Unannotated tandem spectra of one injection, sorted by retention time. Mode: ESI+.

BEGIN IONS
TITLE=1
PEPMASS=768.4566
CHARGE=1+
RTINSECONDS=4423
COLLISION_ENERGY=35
219.025 22
235.066 100
251.097 97
263.038 89
278.314 20
279.050 67
294.805 21
322.999 73
324.933 11
338.760 13
350.996 17
365.040 11
367.067 40
394.929 14
411.056 35
412.803 12
455.108 15
498.938 15
542.921 16
632.870 11
732.810 56
749.371 11
END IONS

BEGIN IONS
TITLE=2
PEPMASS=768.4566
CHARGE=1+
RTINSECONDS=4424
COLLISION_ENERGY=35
219.033 18
234.965 39
251.073 55
252.025 23
263.016 100
264.145 17
280.148 15
307.151 22
339.819 19
365.099 27
394.898 20
411.010 15
411.735 17
454.968 31
542.905 18
543.987 15
661.118 16
723.694 20
728.246 14
732.898 22
733.760 31
751.370 19
END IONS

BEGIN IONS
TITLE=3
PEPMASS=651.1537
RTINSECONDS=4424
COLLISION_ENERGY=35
271.006 100
399.008 3
433.132 4
475.142 3
519.089 65
524.486 22
565.075 5
END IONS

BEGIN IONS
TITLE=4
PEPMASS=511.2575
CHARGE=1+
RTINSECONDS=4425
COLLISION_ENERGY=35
225.009 3
245.127 5
253.130 100
317.129 4
323.323 7
350.191 4
363.266 6
379.121 8
391.483 3
395.999 3
397.231 7
411.270 4
431.333 4
433.371 4
437.033 4
437.819 8
451.315 10
467.140 3
493.164 34
END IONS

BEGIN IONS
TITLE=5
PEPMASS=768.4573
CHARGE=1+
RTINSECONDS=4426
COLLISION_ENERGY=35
219.068 22
235.010 51
251.021 71
263.036 100
265.028 14
279.046 65
294.737 17
307.134 24
322.997 65
325.171 9
339.079 9
365.192 10
367.111 24
383.073 13
410.984 35
455.050 18
542.952 15
555.400 7
602.395 8
642.780 8
660.897 23
732.594 39
END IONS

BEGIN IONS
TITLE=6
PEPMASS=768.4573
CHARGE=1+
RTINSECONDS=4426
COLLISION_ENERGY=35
219.927 13
234.822 43
235.946 13
250.990 100
252.212 42
263.091 35
264.183 35
279.179 20
279.882 19
294.908 21
307.034 16
323.066 44
324.145 40
367.044 30
368.071 29
454.864 20
544.058 16
555.121 13
643.008 17
732.830 18
733.715 28
751.115 58
END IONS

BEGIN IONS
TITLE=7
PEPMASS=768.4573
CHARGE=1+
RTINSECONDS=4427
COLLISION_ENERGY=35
235.175 40
251.056 19
252.195 24
253.070 58
263.007 16
264.255 17
265.208 100
278.993 20
308.851 26
322.924 42
325.039 33
351.780 22
369.136 29
372.371 15
411.256 23
456.906 19
645.150 19
682.502 18
688.779 19
704.002 28
729.160 16
733.287 30
END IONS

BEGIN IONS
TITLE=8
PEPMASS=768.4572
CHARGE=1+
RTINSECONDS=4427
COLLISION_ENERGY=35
220.110 23
234.855 54
235.994 59
251.118 50
252.066 41
263.075 82
264.142 25
278.955 91
279.870 21
295.220 15
306.959 25
308.060 16
322.902 72
324.228 30
350.860 28
366.992 23
411.057 26
426.967 27
471.082 20
544.252 17
733.683 100
751.544 15
END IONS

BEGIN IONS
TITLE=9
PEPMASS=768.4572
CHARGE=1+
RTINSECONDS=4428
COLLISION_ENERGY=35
236.149 63
251.040 60
253.071 48
263.211 62
263.961 32
265.067 41
278.984 100
297.217 23
322.959 23
353.006 51
368.170 62
369.728 23
544.454 52
596.393 31
608.548 31
613.046 25
663.309 39
699.724 24
725.898 31
729.190 24
735.185 39
752.811 61
END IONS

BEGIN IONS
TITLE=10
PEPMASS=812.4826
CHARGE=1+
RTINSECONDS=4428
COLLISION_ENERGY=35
235.204 37
240.299 33
271.082 100
306.850 31
309.088 33
350.900 39
351.727 31
354.346 36
382.123 54
438.829 65
441.395 34
477.341 39
531.306 36
561.068 53
588.040 46
650.208 54
651.049 45
680.721 76
705.997 31
713.646 67
731.403 56
781.527 40
END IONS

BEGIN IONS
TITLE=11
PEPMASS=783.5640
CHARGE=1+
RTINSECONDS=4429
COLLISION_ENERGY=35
319.275 8
403.310 100
404.157 60
422.165 6
447.118 6
489.061 7
512.156 7
525.455 7
536.275 13
543.399 8
599.986 10
622.126 32
634.240 16
648.233 13
651.049 26
652.220 26
676.454 7
724.684 12
738.230 19
739.471 6
751.309 8
766.473 34
END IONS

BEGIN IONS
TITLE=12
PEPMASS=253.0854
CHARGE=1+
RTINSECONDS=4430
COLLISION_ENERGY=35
129.003 9
150.931 100
152.007 32
185.041 4
197.173 6
198.090 3
225.280 7
226.194 6
238.022 13
239.081 10
END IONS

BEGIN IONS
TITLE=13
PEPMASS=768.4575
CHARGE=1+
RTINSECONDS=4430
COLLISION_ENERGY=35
235.130 69
252.959 46
263.186 31
264.068 41
265.085 43
279.042 78
280.123 62
297.092 38
308.322 29
309.782 47
323.186 30
323.987 100
324.926 38
368.877 37
466.385 31
499.911 25
514.580 25
543.002 57
545.296 41
724.054 42
734.219 45
751.984 93
END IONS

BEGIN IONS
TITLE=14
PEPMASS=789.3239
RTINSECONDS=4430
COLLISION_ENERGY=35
383.144 36
409.419 25
445.538 20
455.674 19
459.046 21
467.443 30
481.306 31
515.582 34
543.409 19
546.678 24
549.460 33
563.435 25
565.083 51
581.929 35
595.850 40
626.425 100
627.482 89
715.829 54
761.135 91
762.188 43
770.417 95
771.642 27
END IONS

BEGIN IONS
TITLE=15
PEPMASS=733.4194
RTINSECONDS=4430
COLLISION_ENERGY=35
271.116 55
293.303 30
297.246 26
361.253 30
416.071 41
457.372 57
459.478 32
481.209 23
507.418 35
514.729 30
551.539 37
571.381 62
596.862 24
636.807 21
648.320 28
651.863 39
659.414 24
660.376 40
670.417 22
701.176 60
714.725 30
715.504 100
END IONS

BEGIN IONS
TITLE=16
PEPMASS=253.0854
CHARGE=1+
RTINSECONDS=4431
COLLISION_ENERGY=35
129.009 8
150.980 100
151.983 23
179.067 4
197.066 5
198.057 3
225.158 7
226.199 3
238.069 15
239.077 7
END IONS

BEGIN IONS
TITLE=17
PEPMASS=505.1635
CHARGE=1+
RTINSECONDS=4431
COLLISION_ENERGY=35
201.104 8
253.147 100
268.104 4
283.058 5
285.281 7
292.350 6
299.196 7
301.121 78
310.984 8
373.329 9
401.478 5
413.279 4
417.402 7
421.225 5
434.236 6
443.768 6
454.765 4
459.361 6
460.435 4
469.050 11
486.920 42
487.943 6
END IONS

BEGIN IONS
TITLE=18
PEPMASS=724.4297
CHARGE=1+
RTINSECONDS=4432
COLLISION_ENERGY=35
206.924 56
219.051 60
234.864 93
239.139 20
251.049 99
263.150 100
278.911 51
306.844 35
309.265 31
320.920 32
322.846 44
338.786 29
351.089 47
365.186 25
367.250 64
410.875 79
442.075 22
454.982 64
498.941 64
511.480 22
688.951 41
706.336 41
END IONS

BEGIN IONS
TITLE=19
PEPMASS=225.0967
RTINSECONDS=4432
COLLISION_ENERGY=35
94.936 7
100.049 9
104.997 24
107.138 6
109.044 6
123.869 5
140.895 6
147.034 23
151.137 8
155.156 12
161.111 6
163.028 5
164.967 10
169.189 7
179.036 28
183.030 33
183.951 41
188.969 18
197.068 34
207.019 100
208.770 41
210.185 23
END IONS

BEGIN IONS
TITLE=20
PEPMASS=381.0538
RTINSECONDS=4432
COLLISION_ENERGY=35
307.242 3
309.240 6
317.015 3
321.048 6
323.274 5
329.379 10
346.235 33
347.230 4
363.262 100
364.123 13
END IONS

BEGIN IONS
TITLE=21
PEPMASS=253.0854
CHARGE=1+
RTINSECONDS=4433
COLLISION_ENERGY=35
128.964 12
129.996 4
150.967 100
152.066 27
185.118 4
197.115 5
225.145 7
226.121 5
238.087 12
239.140 7
END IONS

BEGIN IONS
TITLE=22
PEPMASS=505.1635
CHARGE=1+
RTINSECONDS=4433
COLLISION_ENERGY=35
253.059 100
285.227 9
299.921 6
301.173 54
304.056 5
315.109 5
376.783 5
387.290 6
401.299 9
403.276 6
409.342 5
422.461 6
431.325 16
439.266 11
444.507 9
447.240 6
461.677 6
463.696 6
467.541 5
469.217 18
487.274 69
488.115 11
END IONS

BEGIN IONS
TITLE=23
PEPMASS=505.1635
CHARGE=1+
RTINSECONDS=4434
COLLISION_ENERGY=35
221.084 22
223.057 18
253.173 71
254.169 18
301.324 25
312.376 18
321.812 33
329.227 17
345.249 17
359.424 28
372.303 28
412.431 14
445.093 39
446.182 14
448.388 15
459.764 30
463.476 20
470.681 14
474.943 18
477.841 15
487.333 37
488.406 100
END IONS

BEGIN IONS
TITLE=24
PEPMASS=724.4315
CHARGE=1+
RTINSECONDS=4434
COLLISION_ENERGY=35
206.912 24
219.174 24
234.892 77
251.040 93
263.018 100
279.032 49
295.094 25
307.105 39
321.105 32
322.983 23
338.892 14
351.017 21
365.082 20
367.028 69
394.750 17
410.997 32
412.995 13
454.783 25
455.384 16
499.070 34
646.872 12
689.039 64
END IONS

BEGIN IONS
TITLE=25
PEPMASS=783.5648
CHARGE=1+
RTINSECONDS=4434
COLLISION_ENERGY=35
234.290 15
262.835 14
342.924 15
404.207 69
476.313 16
490.173 13
503.606 46
520.192 46
577.545 14
590.198 14
604.681 25
622.566 27
650.413 18
651.628 100
652.361 24
654.043 22
680.321 21
699.355 20
722.719 52
757.751 22
766.399 58
767.589 13
END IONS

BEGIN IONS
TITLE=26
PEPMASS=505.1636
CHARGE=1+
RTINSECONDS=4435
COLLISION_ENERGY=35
166.972 8
175.006 5
238.969 4
253.142 100
275.950 7
301.181 82
311.203 14
314.151 4
323.212 7
325.204 4
331.260 5
337.841 4
387.288 10
430.720 7
460.221 6
462.208 17
468.968 12
470.165 5
482.522 5
483.306 9
487.137 62
488.275 8
END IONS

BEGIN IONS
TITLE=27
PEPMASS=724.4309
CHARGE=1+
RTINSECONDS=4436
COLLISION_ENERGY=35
206.986 35
218.987 43
235.005 96
244.930 14
251.109 90
262.974 77
278.970 88
294.808 41
307.147 20
320.920 17
323.024 83
337.167 16
339.065 17
351.122 21
366.923 66
394.881 27
411.142 37
455.050 25
498.877 42
617.105 16
688.778 100
706.057 18
END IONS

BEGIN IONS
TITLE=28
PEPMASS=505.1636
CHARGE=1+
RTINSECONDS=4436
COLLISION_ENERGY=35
253.145 76
254.161 44
276.940 18
300.922 15
301.890 25
311.066 15
321.295 22
334.273 13
362.126 13
370.800 16
375.427 15
435.964 23
437.256 15
445.870 32
457.237 18
460.205 31
461.930 14
470.674 18
474.205 12
487.198 43
488.285 100
492.559 14
END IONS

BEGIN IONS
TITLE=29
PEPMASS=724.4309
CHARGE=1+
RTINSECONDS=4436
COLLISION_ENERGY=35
207.077 28
219.020 39
235.010 86
236.148 14
251.139 100
252.108 13
262.992 74
265.285 15
278.987 35
295.016 18
306.889 43
322.898 67
338.685 12
353.196 14
367.066 43
368.079 15
382.766 12
410.954 53
426.768 14
499.265 16
688.549 70
689.614 51
END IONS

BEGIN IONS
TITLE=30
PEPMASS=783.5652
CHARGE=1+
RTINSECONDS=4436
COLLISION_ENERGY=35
270.977 14
353.275 16
393.351 14
403.166 64
404.266 100
503.316 27
518.761 16
520.234 26
521.535 30
522.228 48
527.318 14
532.159 19
602.166 22
622.399 22
642.560 14
650.882 31
652.352 56
705.481 14
757.723 27
759.632 28
765.370 26
766.560 85
END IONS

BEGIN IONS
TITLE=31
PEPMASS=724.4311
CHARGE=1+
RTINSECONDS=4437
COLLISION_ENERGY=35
207.044 43
218.892 44
234.897 100
250.983 98
252.087 23
263.087 79
278.937 68
294.942 34
306.946 18
322.902 50
324.122 23
338.802 15
366.983 41
394.932 16
411.105 60
455.018 25
498.959 17
617.132 14
688.605 53
689.353 28
690.096 20
707.128 14
END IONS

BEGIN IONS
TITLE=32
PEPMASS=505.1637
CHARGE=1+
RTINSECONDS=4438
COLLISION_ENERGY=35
169.968 36
195.218 27
242.262 33
254.207 98
254.980 32
301.888 22
307.348 25
359.667 36
362.816 36
364.373 30
367.085 39
401.917 39
422.941 28
434.432 53
443.375 23
446.247 67
457.202 28
462.121 28
479.651 24
487.493 44
488.427 100
489.479 34
END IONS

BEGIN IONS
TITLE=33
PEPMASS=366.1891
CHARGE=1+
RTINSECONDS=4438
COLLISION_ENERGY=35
123.894 100
243.179 41
277.062 26
348.109 21
348.833 3
END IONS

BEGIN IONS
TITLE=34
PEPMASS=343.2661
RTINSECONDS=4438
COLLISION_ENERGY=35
307.273 5
325.276 100
END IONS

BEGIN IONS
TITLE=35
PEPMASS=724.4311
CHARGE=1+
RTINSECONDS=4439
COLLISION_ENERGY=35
207.062 18
218.987 20
234.985 54
251.090 28
252.024 36
263.303 47
265.073 25
279.079 100
280.999 20
307.027 18
323.026 22
324.875 20
367.219 34
368.149 26
456.028 24
499.090 26
499.857 26
536.425 17
663.972 22
689.275 27
690.326 23
691.166 81
END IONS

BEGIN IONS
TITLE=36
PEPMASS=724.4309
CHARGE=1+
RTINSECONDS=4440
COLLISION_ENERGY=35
207.025 30
218.945 30
235.020 72
251.000 100
252.054 20
263.080 60
263.934 13
265.016 12
278.916 71
294.891 33
307.011 13
322.839 43
338.854 16
350.738 25
366.903 52
394.727 21
410.987 53
412.222 13
454.980 22
498.811 22
688.708 64
689.860 22
END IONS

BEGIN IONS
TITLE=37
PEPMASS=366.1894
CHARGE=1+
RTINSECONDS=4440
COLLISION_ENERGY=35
123.878 100
243.068 41
277.125 29
320.219 4
348.298 19
END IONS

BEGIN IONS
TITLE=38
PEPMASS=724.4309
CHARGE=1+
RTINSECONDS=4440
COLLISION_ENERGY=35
219.100 31
219.896 28
234.964 100
250.968 62
252.166 59
253.082 53
263.023 65
263.969 30
264.979 31
278.981 46
279.950 27
322.917 32
324.054 27
341.154 30
352.150 26
367.101 39
368.128 55
369.156 29
410.864 29
412.019 31
690.268 54
690.953 64
END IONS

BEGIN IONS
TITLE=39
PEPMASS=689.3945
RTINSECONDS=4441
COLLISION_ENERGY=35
449.656 20
452.292 13
483.273 40
485.189 14
502.909 18
515.266 18
529.389 15
531.653 45
537.321 13
541.340 25
542.407 23
543.391 22
565.544 17
578.715 25
590.974 41
634.944 20
639.375 16
645.463 13
650.488 14
670.571 21
671.430 100
672.300 14
END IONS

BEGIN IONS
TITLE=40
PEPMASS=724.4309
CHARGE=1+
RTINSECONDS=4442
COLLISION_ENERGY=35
209.051 23
235.001 100
236.067 22
237.030 25
251.152 58
252.030 40
253.111 45
263.128 45
264.060 60
265.152 29
278.964 54
295.275 33
296.145 28
323.022 33
366.913 47
368.219 27
411.094 35
412.346 28
499.104 25
500.044 34
689.621 59
690.568 55
END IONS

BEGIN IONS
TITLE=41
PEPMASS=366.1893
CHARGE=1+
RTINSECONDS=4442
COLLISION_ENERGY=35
123.936 100
243.191 41
277.124 19
348.194 13
END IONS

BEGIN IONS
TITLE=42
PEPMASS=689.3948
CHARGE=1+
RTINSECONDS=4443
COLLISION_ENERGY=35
207.175 15
242.887 40
272.057 17
309.081 49
365.323 23
380.761 25
413.481 22
425.386 33
459.134 22
483.576 20
499.539 34
509.122 19
552.896 25
559.300 26
603.489 25
631.598 23
635.077 29
645.146 36
657.351 43
670.909 100
671.578 36
681.015 22
END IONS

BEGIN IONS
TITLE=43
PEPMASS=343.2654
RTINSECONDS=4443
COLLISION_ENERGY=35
307.258 4
314.350 6
325.209 100
END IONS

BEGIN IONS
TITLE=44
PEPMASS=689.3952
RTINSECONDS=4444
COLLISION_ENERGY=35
292.113 31
308.997 32
344.056 22
368.980 19
395.218 20
401.195 24
415.089 24
462.836 21
471.101 15
474.192 28
483.269 32
492.270 14
497.454 27
501.129 13
507.312 22
532.361 13
614.682 13
645.151 54
653.289 25
654.952 13
671.365 100
672.313 15
END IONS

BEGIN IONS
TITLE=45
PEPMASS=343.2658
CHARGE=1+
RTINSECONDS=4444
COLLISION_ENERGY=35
307.154 4
325.191 100
END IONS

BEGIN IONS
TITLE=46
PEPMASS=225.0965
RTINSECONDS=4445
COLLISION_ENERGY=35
85.013 3
96.973 5
104.948 17
108.991 6
121.139 4
124.937 4
128.975 4
146.960 10
151.036 5
165.024 12
169.130 14
179.021 11
181.121 4
182.928 18
183.998 66
189.163 14
195.062 10
197.082 13
200.845 4
207.022 100
208.089 19
209.213 17
END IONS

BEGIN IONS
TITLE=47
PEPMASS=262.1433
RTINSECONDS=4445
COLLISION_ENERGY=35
145.861 13
202.156 28
203.197 10
206.046 100
247.050 65
END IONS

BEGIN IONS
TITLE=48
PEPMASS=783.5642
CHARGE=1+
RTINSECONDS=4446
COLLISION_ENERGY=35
270.903 40
403.201 100
409.323 16
412.428 16
503.334 62
519.160 72
521.159 47
557.340 12
561.013 20
565.295 19
585.190 12
599.412 13
607.367 25
617.349 15
621.445 20
636.575 17
639.907 15
651.087 95
705.546 13
741.901 19
765.011 32
765.625 13
END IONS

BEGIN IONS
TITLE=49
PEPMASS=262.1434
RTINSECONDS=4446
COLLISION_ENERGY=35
145.940 14
160.097 3
202.131 30
203.185 9
206.091 100
244.142 3
245.956 4
247.156 63
END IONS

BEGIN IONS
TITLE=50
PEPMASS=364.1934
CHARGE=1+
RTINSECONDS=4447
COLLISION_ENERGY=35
122.000 100
243.209 38
275.159 27
346.161 17
END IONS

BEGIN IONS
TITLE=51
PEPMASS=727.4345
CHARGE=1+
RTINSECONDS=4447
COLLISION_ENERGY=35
207.177 31
234.903 100
235.935 30
252.127 54
253.143 39
265.166 42
279.894 84
280.928 51
307.030 45
309.007 67
317.112 31
352.907 30
369.093 53
395.427 39
413.065 54
483.382 29
500.883 44
565.295 36
671.670 33
685.573 36
704.266 66
709.433 98
END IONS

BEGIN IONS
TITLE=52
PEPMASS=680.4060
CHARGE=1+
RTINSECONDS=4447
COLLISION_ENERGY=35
190.930 22
203.166 14
206.928 56
219.024 26
234.961 92
251.096 67
263.039 69
278.348 13
279.196 42
294.859 51
307.117 27
321.214 22
323.222 23
333.202 12
350.814 24
367.044 100
409.187 19
410.956 37
454.980 18
620.123 14
622.469 17
644.883 74
END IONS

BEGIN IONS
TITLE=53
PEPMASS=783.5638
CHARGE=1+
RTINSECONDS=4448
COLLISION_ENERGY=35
271.243 10
361.221 7
363.738 9
373.370 8
389.239 7
403.321 47
449.384 7
477.473 9
496.408 7
503.417 33
521.521 34
605.438 7
616.618 7
621.962 11
628.323 8
649.579 9
651.066 100
656.952 7
692.733 6
723.419 19
764.746 11
765.491 11
END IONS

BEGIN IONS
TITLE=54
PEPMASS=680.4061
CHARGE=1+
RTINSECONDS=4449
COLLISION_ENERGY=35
191.184 18
206.970 56
219.101 47
235.087 67
251.009 100
262.977 75
278.991 41
294.786 28
307.149 23
309.228 12
321.070 13
323.023 38
351.091 15
367.033 92
381.036 12
385.263 11
410.866 36
454.957 27
602.747 12
624.129 11
644.757 99
662.280 16
END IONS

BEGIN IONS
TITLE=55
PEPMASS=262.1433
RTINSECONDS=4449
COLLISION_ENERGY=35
146.034 13
160.110 4
202.055 35
203.090 9
206.113 100
246.155 4
247.109 71
END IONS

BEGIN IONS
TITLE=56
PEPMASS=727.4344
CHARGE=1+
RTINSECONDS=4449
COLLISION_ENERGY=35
220.983 58
234.983 53
236.106 100
238.112 40
264.321 52
265.151 48
269.143 36
280.964 89
310.063 43
323.240 52
340.962 38
367.266 43
367.968 47
411.767 44
413.932 41
456.046 51
620.144 51
643.357 53
667.269 70
683.288 56
691.216 63
709.503 69
END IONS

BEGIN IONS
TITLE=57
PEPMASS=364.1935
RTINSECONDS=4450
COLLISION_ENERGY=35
121.976 100
243.116 44
275.144 26
346.249 30
347.047 5
END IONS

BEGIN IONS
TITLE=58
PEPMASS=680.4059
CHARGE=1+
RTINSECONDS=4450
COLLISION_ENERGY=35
191.038 20
207.088 64
219.013 51
235.017 84
250.956 100
263.028 75
277.035 15
278.963 68
295.031 15
306.914 22
323.005 65
338.759 12
350.908 29
366.952 80
382.835 16
411.019 30
454.933 31
573.155 16
623.269 15
643.554 18
644.835 94
661.503 16
END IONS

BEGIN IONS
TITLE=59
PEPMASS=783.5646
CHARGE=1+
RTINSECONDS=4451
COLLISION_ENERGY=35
255.298 12
271.102 31
403.303 100
404.086 11
412.216 10
443.370 10
445.289 11
503.499 64
519.036 50
535.243 12
565.632 11
583.400 16
621.413 30
633.450 12
649.122 10
650.938 79
651.612 10
655.495 9
698.194 18
738.977 9
748.797 14
765.144 52
END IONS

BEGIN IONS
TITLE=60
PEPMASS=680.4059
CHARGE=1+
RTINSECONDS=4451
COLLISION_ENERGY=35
207.022 18
208.088 10
219.067 22
234.939 44
251.004 45
252.110 24
262.943 39
278.945 28
294.988 18
301.118 100
322.983 24
339.008 9
350.923 12
351.974 13
367.039 30
368.182 24
411.026 15
412.958 10
455.223 14
549.083 68
644.651 27
645.973 26
END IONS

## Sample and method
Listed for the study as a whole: Petroselinum crispum, blank sample
Acquired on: LTQ-FT (Thermo Fisher Scientific)
This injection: cultivar: Paramount; tissue: shoot; treatment: greenhouse grown, 34S labeled
Dataset: LC-MS analysis of parsley
